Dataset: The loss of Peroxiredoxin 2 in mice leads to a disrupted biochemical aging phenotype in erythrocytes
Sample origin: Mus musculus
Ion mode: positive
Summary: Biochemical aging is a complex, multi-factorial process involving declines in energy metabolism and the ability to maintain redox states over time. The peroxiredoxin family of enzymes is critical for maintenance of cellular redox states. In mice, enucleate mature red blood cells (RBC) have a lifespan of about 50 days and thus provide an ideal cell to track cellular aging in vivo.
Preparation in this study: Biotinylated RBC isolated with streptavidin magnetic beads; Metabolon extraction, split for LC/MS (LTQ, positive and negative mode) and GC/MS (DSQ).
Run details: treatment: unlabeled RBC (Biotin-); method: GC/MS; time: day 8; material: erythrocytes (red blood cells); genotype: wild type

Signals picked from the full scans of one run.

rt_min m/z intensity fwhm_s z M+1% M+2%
14.71 131.1 5.6e6 2 - - -
14.71 261.4 1.1e6 2 1 23 10
14.71 136.2 8.0e5 2 - - -
14.71 139.2 6.7e5 2 - - -
14.71 221.2 6.6e5 2 1 26 18
14.71 138.2 5.0e5 2 - - -
14.71 358.5 5.0e5 2 - - -
14.71 167.2 4.2e5 2 - - -
14.71 178.2 3.4e5 2 - - -
14.72 219.3 1.3e6 2 - - -
14.72 205.3 1.0e6 2 - - -
14.72 218.3 5.6e5 2 - - -
14.72 457.8 4.3e5 2 - - -
14.72 329.4 1.4e7 1 1 26 4
14.72 75.0 9.8e6 1 - - -
14.72 368.4 7.4e6 1 1 32 6
14.72 95.1 7.4e6 1 1 13 25
14.72 121.1 6.6e6 1 - - -
14.72 119.1 6.5e6 1 - - -
14.72 57.1 6.2e6 2 1 5 7
14.72 81.1 6.0e6 1 - - -
14.72 353.3 5.8e6 1 1 30 5
14.72 145.1 5.6e6 1 - - -
14.72 55.1 5.6e6 1 - - -
14.72 107.1 5.4e6 1 - - -
14.72 69.1 4.7e6 2 - - -
14.72 71.1 4.4e6 2 - - -
14.72 133.1 4.2e6 1 - - -
14.72 120.2 4.0e6 1 - - -
14.72 93.1 4.0e6 1 - - -
14.72 328.4 4.0e6 1 - - -
14.72 147.2 3.9e6 1 - - -
14.72 159.2 3.8e6 1 - - -
14.72 91.1 3.7e6 2 - - -
14.72 109.1 3.6e6 2 - - -
14.72 79.1 3.4e6 1 - - -
14.72 143.1 3.2e6 1 - - -
14.72 161.2 3.2e6 1 - - -
14.72 255.3 3.2e6 1 1 22 9
14.72 247.3 3.0e6 1 1 19 8
14.72 67.1 3.0e6 2 - - -
14.72 135.1 3.0e6 2 - - -
14.72 213.2 2.7e6 1 - - -
14.72 160.2 2.5e6 1 - - -
14.72 83.1 2.5e6 2 1 13 25
14.72 163.2 2.3e6 1 - - -
14.72 149.2 2.1e6 2 - - -
14.72 146.2 2.1e6 2 - - -
14.72 123.1 2.0e6 2 - - -
14.72 132.2 2.0e6 2 - - -
14.72 275.3 1.8e6 2 1 23 -
14.72 217.2 1.7e6 1 - - -
14.72 173.2 1.7e6 1 - - -
14.72 367.4 1.7e6 1 - - -
14.72 203.2 1.7e6 1 1 24 -
14.72 106.1 1.6e6 1 - - -
14.72 118.2 1.6e6 1 - - -
14.72 157.1 1.6e6 1 - - -
14.72 122.2 1.5e6 2 - - -
14.72 175.2 1.5e6 1 - - -
14.72 134.2 1.5e6 2 - - -
14.72 199.2 1.5e6 1 - - -
14.72 158.2 1.5e6 1 - - -
14.72 144.2 1.3e6 2 - - -
14.72 77.0 1.3e6 1 - - -
14.72 108.1 1.3e6 2 - - -
14.72 111.1 1.3e6 2 - - -
14.72 215.2 1.3e6 1 - - -
14.72 148.2 1.2e6 2 - - -
14.72 116.4 1.2e6 2 - - -
14.72 185.2 1.2e6 1 - - -
14.72 201.2 1.1e6 1 - - -
14.72 301.3 1.1e6 1 - - -
14.72 443.4 1.1e6 1 - - -
14.72 189.2 1.1e6 1 - - -
14.72 177.2 1.1e6 2 - - -
14.72 233.3 1.1e6 2 - - -
14.72 193.2 1.0e6 2 - - -
14.72 162.2 1.0e6 1 - - -
14.72 326.3 9.9e5 2 - - -
14.72 155.2 9.9e5 1 - - -
14.72 171.1 9.9e5 1 - - -
14.72 137.2 9.6e5 2 - - -
14.72 206.3 9.5e5 2 - - -
14.72 92.1 9.2e5 2 - - -
14.72 229.3 9.0e5 1 - - -
14.72 82.2 9.0e5 2 - - -
14.72 214.3 8.9e5 1 - - -
14.72 245.3 8.6e5 1 - - -
14.72 68.2 8.4e5 1 - - -
14.72 191.2 8.3e5 2 - - -
14.72 80.1 8.3e5 2 - - -
14.72 246.3 8.2e5 2 - - -
14.72 72.0 8.2e5 1 - - -
14.72 70.2 7.7e5 2 - - -
14.72 187.2 7.6e5 1 - - -
14.72 259.3 7.0e5 1 - - -
14.72 174.2 6.6e5 2 - - -
14.72 110.2 6.6e5 2 - - -
14.72 227.2 6.6e5 1 - - -
14.72 274.4 6.4e5 2 - - -
14.72 179.2 6.3e5 2 - - -
14.72 228.3 6.3e5 1 - - -
14.72 352.1 6.2e5 1 - - -
14.72 169.2 6.0e5 1 - - -
14.72 325.0 5.9e5 1 - - -
14.72 197.2 5.7e5 1 - - -
14.72 340.3 5.7e5 1 - - -
14.72 200.2 5.6e5 2 - - -
14.72 103.1 5.6e5 1 - - -
14.72 444.4 5.5e5 1 1 25 17
14.72 212.3 5.4e5 1 - - -
14.72 186.2 5.3e5 1 - - -
14.72 141.2 5.2e5 1 - - -
14.72 172.2 5.2e5 1 - - -
14.72 366.4 5.1e5 2 - - -
14.72 181.2 4.9e5 2 - - -
14.72 154.2 4.6e5 2 - - -
14.72 101.1 4.5e5 1 - - -
14.72 196.2 4.4e5 1 - - -
14.72 283.2 4.4e5 1 1 30 25
14.72 216.2 4.4e5 2 - - -
14.72 61.1 4.4e5 1 - - -
14.72 202.2 4.3e5 2 - - -
14.72 190.2 4.1e5 2 - - -
14.72 188.3 4.0e5 2 - - -
14.72 195.2 4.0e5 2 - - -
14.72 183.2 3.8e5 1 - - -
14.72 176.2 3.7e5 2 - - -
14.72 339.4 3.7e5 1 - - -
14.72 211.2 3.5e5 1 - - -
14.72 231.2 3.5e5 1 - - -
14.72 299.3 3.4e5 2 - - -
14.72 194.2 3.3e5 2 - - -
14.72 311.3 3.3e5 1 - - -
14.73 129.0 2.6e7 1 1 16 -
14.73 73.0 1.6e7 1 1 12 -
14.73 105.0 5.0e6 1 - - -
14.73 117.1 2.4e6 1 - - -
14.73 458.5 1.9e6 1 1 44 12
14.73 94.1 1.7e6 2 - - -
14.73 327.3 1.5e6 1 - - -
14.73 127.2 1.2e6 2 - - -
14.73 56.1 1.1e6 2 - - -
14.73 116.0 8.2e5 2 - - -
14.73 115.0 7.6e5 2 - - -
14.73 142.2 6.7e5 2 - - -
14.73 78.0 6.2e5 2 - - -
14.73 273.4 5.9e5 2 - - -
14.73 156.2 5.9e5 2 - - -
14.73 241.2 5.0e5 1 - - -
14.73 209.1 4.4e5 3 - - -
14.73 53.1 4.1e5 1 - - -
14.73 89.2 3.8e5 2 - - -
14.73 114.2 3.7e5 2 - - -
14.73 104.0 3.6e5 2 - - -
14.73 54.2 3.6e5 2 - - -
14.73 254.3 3.6e5 2 - - -
14.73 182.2 3.5e5 1 - - -
14.81 206.5 5.2e5 1 - - -
15.05 206.4 4.4e5 3 - - -
15.22 281.1 7.9e5 89 - - -
15.38 206.2 3.5e5 4 - - -
15.53 206.5 5.9e5 2 - - -
15.55 72.5 5.2e5 2 - - -
15.69 191.1 3.3e5 6 - - -
15.77 206.5 5.5e5 1 - - -
16.09 206.3 4.9e5 3 - - -
16.38 311.2 8.6e5 2 1 26 6
16.49 206.5 5.0e5 4 - - -
16.57 147.1 5.7e5 52 - - -
16.97 206.2 3.7e5 4 - - -
17.10 206.4 4.8e5 2 - - -
17.16 206.5 4.9e5 1 - - -
17.31 206.4 4.8e5 3 - - -
17.39 311.3 4.5e5 2 - - -
17.42 206.4 4.8e5 3 - - -
17.55 72.5 3.5e5 2 - - -
17.64 280.7 3.5e5 2 - - -
17.64 206.3 3.6e5 2 - - -
